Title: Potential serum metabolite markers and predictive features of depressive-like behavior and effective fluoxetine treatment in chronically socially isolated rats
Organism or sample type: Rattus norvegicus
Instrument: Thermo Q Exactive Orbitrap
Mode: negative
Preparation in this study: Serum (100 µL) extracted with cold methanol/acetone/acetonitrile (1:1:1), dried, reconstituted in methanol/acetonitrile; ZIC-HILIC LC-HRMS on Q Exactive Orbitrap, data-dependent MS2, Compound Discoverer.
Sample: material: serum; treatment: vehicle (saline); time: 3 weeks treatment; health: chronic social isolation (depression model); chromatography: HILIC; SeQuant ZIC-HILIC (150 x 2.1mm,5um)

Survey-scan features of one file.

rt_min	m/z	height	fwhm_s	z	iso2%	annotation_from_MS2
8.13	61.988	8.2e5	30	-	-
8.13	112.987	6.9e5	37	-	-
8.13	285.061	6.3e5	13	-	-	C10H13ClF3N2O2-
8.24	854.592	1.3e6	14	1	19
8.24	852.576	6.1e5	10	1	-
8.30	826.561	3.1e6	13	1	-
8.35	830.592	2.1e6	10	1	17	PC 36:2, C44H84NO8P [M+HCOO]-
8.35	544.268	2.1e6	20	1	4	C26H43NO9P-
8.41	164.073	1.7e7	10	1	-
8.41	802.562	8.4e6	13	1	-	PC 34:2, C42H80NO8P [M+HCOO]-
8.41	174.100	2.0e6	10	-	-
8.41	155.011	1.2e6	20	1	-
8.46	194.104	1.1e7	13	1	1
8.46	778.561	9.5e5	16	1	14
8.46	344.135	7.8e5	13	-	-
8.46	313.056	7.1e5	13	1	-
8.52	818.556	2.2e6	13	1	14
8.52	269.088	1.7e6	13	1	-	C9H17O9-
8.57	71.014	8.1e5	19	1	-
8.62	135.031	8.7e6	23	1	1
8.62	130.089	5.5e6	13	1	-
8.62	215.033	2.9e6	13	1	30
8.62	105.020	2.1e6	23	1	-
8.62	87.009	2.0e6	63	-	-
8.62	61.988	1.9e6	13	-	-
8.62	149.047	1.7e6	23	1	1
8.62	119.036	9.1e5	30	1	-
8.62	175.026	7.8e5	30	-	-
8.62	242.052	7.5e5	13	1	-
8.62	101.025	6.7e5	36	-	-
8.62	133.015	6.2e5	10	-	-
8.68	157.038	8.4e7	10	1	-	C4H5N4O3-
8.68	114.032	8.2e6	10	-	-
8.68	61.988	1.4e6	36	-	-
8.68	158.035	1.3e6	10	-	-
8.68	193.014	1.2e6	10	-	-
8.68	112.053	9.4e5	13	-	-
8.68	92.035	6.3e5	83	-	-
8.73	272.089	2.3e7	10	1	-
8.73	226.084	1.0e7	10	-	-
8.79	112.987	7.1e5	30	1	-
8.84	857.676	7.2e5	13	1	18	C48H94N2O8P-
8.95	167.022	6.8e7	10	-	-
8.95	203.083	3.7e7	10	1	-	C11H12N2O2 [M-H]-
8.95	747.566	6.8e6	13	1	11
8.95	256.094	5.5e6	13	-	-
8.95	116.052	2.6e6	10	-	-
8.95	139.052	2.3e6	13	-	-
8.95	201.125	2.1e6	13	1	-
8.95	383.146	1.1e6	10	-	-
8.95	249.088	1.0e6	10	-	-
8.95	745.551	9.4e5	13	-	-	C39H77N2O6P [M+HCOO]-
8.95	516.267	7.2e5	10	-	-
8.95	300.039	6.2e5	23	-	-	C8H14NO9S-
9.01	224.024	1.2e7	10	-	-
9.01	124.009	2.5e6	10	-	-
9.01	170.998	2.0e6	10	-	-
9.01	253.120	1.6e6	13	-	-
9.01	61.988	6.5e5	16	-	-
9.06	588.331	2.0e7	13	1	-	LPC 20:4, C28H50NO7P [M+HCOO]-
9.06	612.331	2.5e6	13	1	-
9.06	590.347	2.3e6	13	1	-
9.06	614.347	2.2e6	13	1	-
9.06	594.378	8.3e5	13	-	-
9.06	528.309	6.6e5	13	1	-
9.06	582.378	5.9e5	10	-	-
9.12	568.363	3.3e7	13	1	6	LPC 18:0, C26H54NO7P [M+HCOO]-
9.12	566.347	1.4e7	17	1	-
9.12	181.073	4.6e6	13	-	-
9.12	63.153	1.7e6	10	-	-
9.12	508.341	1.4e6	13	1	-	C25H51NO7P-
9.12	227.078	9.2e5	13	-	-
9.12	62.929	7.4e5	13	-	-
9.12	592.362	5.9e5	17	-	-
9.17	564.331	2.9e7	13	1	-	LPC 18:2, C26H50NO7P [M+HCOO]-
9.17	554.346	2.4e6	17	1	5
9.17	504.310	1.1e6	17	1	-	C25H47NO7P-
9.23	540.331	8.0e7	13	1	5	LPC 16:0, C24H50NO7P [M+HCOO]-
9.23	480.310	5.4e6	17	1	4	C23H47NO7P-
9.23	60.039	4.2e6	10	-	-
9.23	538.315	3.8e6	13	1	-
9.23	148.045	2.9e6	10	-	-
9.23	584.357	8.6e5	13	1	-
9.23	60.038	6.0e5	13	-	-
9.28	530.302	2.8e7	13	1	30
9.28	554.302	3.5e6	17	1	26
9.28	528.286	2.3e6	13	1	-
9.28	526.315	2.2e6	13	1	-
9.34	502.271	3.5e6	13	-	-	C22H46NO7P [M+Cl]-
9.34	135.031	3.3e6	20	-	-
9.34	512.299	1.9e6	13	1	-	LPC 14:0, C22H46NO7P [M+HCOO]-
9.34	558.333	1.7e6	17	1	28
9.34	91.004	1.7e6	66	-	-
9.34	516.286	1.5e6	13	1	-
9.34	556.318	8.4e5	17	1	25
9.34	175.026	7.7e5	20	-	-
9.34	710.367	7.6e5	13	1	44
9.34	594.297	7.2e5	10	-	-
9.39	516.322	2.6e6	10	-	-
9.39	217.048	2.1e6	13	-	-
